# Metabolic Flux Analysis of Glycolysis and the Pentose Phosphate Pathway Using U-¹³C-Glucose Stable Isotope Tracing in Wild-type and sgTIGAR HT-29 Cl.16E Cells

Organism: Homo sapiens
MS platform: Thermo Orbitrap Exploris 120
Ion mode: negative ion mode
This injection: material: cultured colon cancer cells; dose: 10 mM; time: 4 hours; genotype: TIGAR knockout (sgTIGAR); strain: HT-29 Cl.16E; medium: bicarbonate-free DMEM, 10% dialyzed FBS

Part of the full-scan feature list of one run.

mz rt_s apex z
188.0020 322 2.2e5 -
316.0608 322 2.1e5 -
333.0614 322 1.9e5 -
249.9846 322 1.9e5 -
277.9973 322 1.8e5 -
201.0711 322 1.3e6 1
203.0866 322 1.3e6 -
117.0103 322 1.1e6 -
361.0515 322 7.6e5 -
362.0548 322 4.1e5 -
172.0412 322 3.7e5 -
174.9884 322 2.9e5 -
638.2241 322 2.4e5 -
344.0863 322 2.3e5 -
207.0614 322 2.1e5 -
228.0364 322 2.0e5 -
653.2746 322 2.0e5 -
197.0399 322 2.0e5 -
84.0455 322 2.0e5 -
286.0866 322 2.0e5 -
357.0501 322 1.9e5 -
98.0247 322 1.9e5 -
305.0788 322 1.2e6 -
306.0821 322 7.9e5 -
116.0263 322 5.0e5 -
218.0670 322 3.7e5 -
158.9391 322 2.4e5 -
240.0990 322 2.1e5 -
464.0544 322 1.8e5 -
304.0754 322 1.4e6 -
221.0771 322 9.5e5 -
325.0540 322 6.7e5 -
330.0765 322 6.0e5 -
239.0773 322 5.8e5 -
345.0293 322 5.8e5 -
204.0513 322 5.4e5 -
307.0854 322 5.1e5 -
348.0391 322 5.0e5 -
327.0607 322 4.7e5 -
326.0574 322 4.3e5 -
349.0425 322 3.9e5 -
92.0345 322 3.3e5 -
328.0640 322 3.1e5 -
372.9632 322 3.1e5 -
308.0888 322 2.9e5 -
332.0833 322 2.9e5 -
641.0903 322 2.5e5 -
71.0139 323 1.7e6 -
116.0264 323 8.7e5 -
323.0472 323 7.9e5 1
347.0359 323 5.9e5 -
129.0194 323 4.8e5 -
223.0838 323 4.0e5 -
72.0091 323 3.7e5 -
84.9387 323 2.8e5 -
85.0295 323 2.8e5 -
505.0657 323 2.5e5 1
294.9935 323 2.1e5 -
428.0575 323 1.8e5 -
173.0091 323 1.6e6 -
115.9207 323 1.1e6 -
195.0331 323 1.0e6 -
112.0121 323 9.5e5 -
113.0155 323 8.8e5 -
119.0171 323 8.3e5 -
73.0206 323 5.8e5 -
194.0298 323 5.3e5 -
72.0172 323 5.3e5 -
99.9258 323 3.7e5 -
810.1245 323 3.6e5 -
74.0239 323 3.5e5 -
154.9986 323 2.9e5 -
350.0460 323 2.8e5 -
233.9622 323 1.9e5 -
292.0665 323 1.4e6 -
117.0298 323 7.5e5 -
404.5589 323 6.4e5 2
130.0874 323 3.2e5 -
348.9941 323 2.5e5 -
407.0672 323 2.1e5 -
309.0316 323 1.1e6 1
312.0417 323 6.0e5 -
313.0451 323 4.5e5 -
403.5556 323 3.0e5 -
488.0396 323 2.7e5 -
346.9874 323 2.3e5 -
468.1123 323 2.1e5 -
315.0517 323 1.8e5 -
118.0138 324 1.7e6 -
311.0384 324 9.5e5 -
333.0203 324 7.4e5 -
334.0237 324 7.3e5 -
125.9653 324 7.3e5 -
293.0699 324 7.2e5 1
116.0265 324 7.0e5 -
196.0365 324 6.1e5 -
335.0271 324 4.4e5 -
126.9687 324 4.2e5 -
144.9792 324 3.6e5 -
489.0428 324 3.4e5 -
314.0484 324 2.8e5 -
490.0461 324 2.5e5 -
486.0329 324 2.5e5 1
127.9720 324 2.5e5 -
145.9825 324 2.4e5 -
248.9690 324 2.0e5 -
265.0331 324 1.0e6 -
143.9758 324 6.9e5 -
231.9555 324 3.3e5 -
284.0541 324 2.5e5 -
491.0495 324 1.9e5 -
307.1147 324 1.3e6 1
331.0136 324 9.9e5 1
84.9387 324 3.1e5 -
100.9336 325 1.8e6 -
154.0122 325 4.1e5 -
135.0209 325 3.8e5 -
217.0078 325 9.2e5 1
134.8947 325 8.1e5 -
236.0153 325 4.9e5 -
280.1038 325 3.8e5 1
220.0179 325 3.1e5 -
233.0690 325 2.5e5 -
231.0622 325 1.9e5 -
644.2446 326 6.0e5 1
647.2547 326 5.1e5 -
219.0145 326 3.9e5 -
632.2044 326 3.8e5 1
655.2815 326 2.5e5 -
357.1038 326 4.3e5 -
323.0287 326 2.5e5 -
238.0220 326 2.0e5 -
231.0235 326 1.8e5 -
194.9058 326 1.8e6 -
116.9286 326 9.2e5 -
154.0622 327 4.7e5 1
310.0770 327 3.2e5 1
243.0623 328 3.3e5 1
239.0398 328 1.9e5 -
257.0779 328 2.4e5 1
199.0555 328 4.0e5 -
284.0332 328 1.9e5 -
193.0354 328 1.9e5 -
92.0345 328 1.8e5 -
116.9286 329 9.9e5 -
85.0043 329 3.4e5 -
135.0407 329 3.2e5 -
116.9725 329 2.1e5 -
168.9894 329 3.3e5 -
334.1257 330 7.6e5 1
201.0255 330 1.6e6 -
188.0564 330 2.0e5 1
305.0231 331 3.6e5 -
272.8832 331 2.1e5 -
223.0200 331 2.4e5 -
201.0255 331 1.6e6 -
154.9474 331 1.9e5 -
143.9915 331 5.9e5 -
387.0262 332 2.5e5 -
174.0408 332 1.3e6 1
168.9894 332 3.6e5 -
116.9725 332 2.5e5 -
130.0510 332 1.8e5 -
75.0362 333 2.9e5 -
201.0255 334 1.7e6 -
121.0328 334 1.0e6 -
99.0088 334 8.4e5 1
76.0396 334 6.9e5 -
120.0294 334 1.7e6 -
75.0362 334 1.5e6 -
74.0329 334 1.1e6 -
132.0303 334 4.6e5 -
111.0200 334 2.8e5 -
101.0155 334 2.7e5 -
258.0384 334 9.3e5 1
343.0911 334 5.5e5 1
171.0064 334 5.2e5 -
174.0165 334 3.9e5 -
216.9445 334 2.5e5 -
134.0370 334 2.0e5 -
193.0264 335 1.6e6 -
111.0088 335 1.3e6 -
273.9418 335 5.8e5 -
112.0517 335 4.8e5 -
352.0565 335 3.9e5 1
243.0275 335 2.8e5 -
136.8917 335 2.7e5 -
158.9391 335 2.6e5 -
639.0929 335 8.8e5 1
632.0696 335 5.3e5 -
637.5878 335 3.7e5 -
690.0718 335 3.5e5 1
502.0739 335 3.5e5 -
689.0679 335 2.8e5 -
630.5645 335 2.3e5 -
655.0547 335 2.0e5 -
112.9856 335 1.9e5 -
151.5195 335 1.9e5 -
634.0763 335 1.8e6 -
633.0729 335 1.3e6 -
